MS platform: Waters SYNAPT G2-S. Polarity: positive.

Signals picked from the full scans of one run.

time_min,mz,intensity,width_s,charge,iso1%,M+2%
7.69,238.0922,2.3e3,12,-,-,-
7.69,349.1816,5.3e2,32,-,-,-
7.69,515.5342,5.3e2,45,-,-,-
7.69,227.9686,4.9e2,17,-,-,-
7.69,789.2011,4.5e2,41,-,-,-
7.77,203.1385,5.0e3,17,-,-,-
7.77,133.0318,3.0e3,20,-,-,-
7.77,194.0219,1.7e3,20,-,-,-
7.77,453.2065,1.4e3,46,-,-,-
7.77,439.1932,7.4e2,32,-,-,-
7.77,814.2048,6.7e2,49,-,-,-
7.77,537.1647,5.1e2,41,-,-,-
7.77,721.2497,3.1e2,33,-,-,-
7.83,158.1174,2.2e3,29,-,-,-
7.83,341.0118,4.7e2,33,-,-,-
7.83,848.2310,4.2e2,37,-,-,-
7.83,674.2281,4.1e2,17,-,-,-
7.83,367.1558,3.8e2,29,-,-,-
7.83,538.1583,3.7e2,49,-,-,-
7.91,243.0944,3.0e3,20,-,-,-
7.91,758.5646,1.6e3,24,1,51,-
7.91,729.1926,1.5e3,25,-,-,-
7.91,169.1336,1.1e3,62,-,-,-
7.91,612.1696,7.0e2,41,-,-,-
7.91,305.1548,5.4e2,32,-,-,-
7.91,371.2258,5.3e2,25,-,-,-
7.91,702.4086,5.2e2,24,-,-,-
7.91,841.2925,5.2e2,32,-,-,-
7.91,310.2011,5.1e2,29,-,-,-
7.91,429.2394,4.7e2,29,-,-,-
7.97,439.0985,5.3e3,29,1,19,-
7.97,160.9013,3.5e3,53,-,-,-
7.97,721.4987,2.2e3,20,1,53,-
7.97,687.1997,1.7e3,91,-,-,-
7.97,444.1598,1.3e3,24,-,-,-
7.97,477.0537,1.2e3,16,-,-,-
7.97,631.1067,1.0e3,32,1,47,85
7.97,178.1433,9.6e2,25,-,-,-
7.97,708.1183,8.4e2,12,-,-,-
7.97,681.1163,7.9e2,29,-,-,-
7.97,238.0786,7.8e2,34,-,-,-
7.97,782.5647,6.3e2,29,1,68,-
7.97,483.2178,6.1e2,44,-,-,-
7.97,675.0407,4.4e2,29,-,-,-
8.03,176.8750,6.1e3,62,-,-,-
8.03,244.1105,3.5e3,16,-,-,-
8.03,779.1458,3.2e3,34,1,67,-
8.03,705.1274,2.5e3,37,1,68,70
8.03,230.2467,2.4e3,53,-,-,-
8.03,208.1689,2.4e3,37,-,-,-
8.03,835.2263,1.5e3,29,-,-,-
8.03,806.5613,1.4e3,34,-,-,-
8.03,170.1647,1.2e3,50,-,-,-
8.03,144.9275,1.1e3,41,-,-,-
8.03,457.2681,1.0e3,38,-,-,-
8.03,249.1335,6.5e2,41,-,-,-
8.03,139.9161,6.1e2,44,-,-,-
8.03,354.2363,5.9e2,17,-,-,-
8.03,395.1664,5.8e2,29,-,-,-
8.03,711.1806,5.7e2,29,-,-,-
8.03,162.8995,5.7e2,41,-,-,-
8.03,366.1569,4.5e2,16,-,-,-
8.03,368.4237,3.5e2,49,-,-,-
8.11,417.0967,6.1e3,17,-,-,-
8.11,321.1294,1.9e3,58,-,-,-
8.11,124.0244,1.7e3,170,-,-,-
8.11,310.1273,1.5e3,46,-,-,-
8.11,833.2246,1.5e3,24,-,-,-
8.11,178.8734,1.5e3,53,-,-,-
8.11,742.2994,8.5e2,41,-,-,-
8.11,461.0811,7.3e2,16,-,-,-
8.11,762.2182,6.9e2,34,-,-,-
8.11,480.2725,6.0e2,41,-,-,-
8.11,544.3353,4.9e2,29,-,-,-
8.17,157.0970,5.1e3,17,-,-,-
8.17,125.0713,2.2e3,17,-,-,-
8.17,781.2314,7.9e2,29,-,-,-
8.25,203.9308,5.4e3,33,-,-,-
8.25,233.0624,2.8e3,26,-,-,-
8.25,810.1249,2.0e3,12,-,-,-
8.31,435.9831,4.0e3,34,-,-,-
8.31,242.1570,2.0e3,62,-,-,-
8.31,326.9465,1.7e3,29,-,-,-
8.31,813.2066,1.1e3,46,-,-,-
8.31,663.4514,1.0e3,45,-,-,-
8.31,786.3208,9.1e2,46,-,-,-
8.31,840.9893,5.7e2,16,-,-,-
8.39,832.2350,6.0e3,83,1,79,-
8.39,473.9345,4.0e3,29,-,-,-
8.39,817.0351,3.7e3,33,-,-,-
8.39,310.9637,2.9e3,34,-,-,-
8.39,489.9091,2.4e3,24,-,-,-
8.39,723.9650,2.4e3,24,-,-,-
8.39,830.2228,2.2e3,21,-,-,-
8.39,707.9931,2.1e3,29,-,-,-
8.39,835.2346,2.0e3,53,-,-,-
8.39,620.9270,1.9e3,21,-,-,-
8.39,703.1365,1.9e3,26,-,-,-
8.39,597.1658,1.9e3,93,-,-,-
8.39,760.3132,1.7e3,54,-,-,-
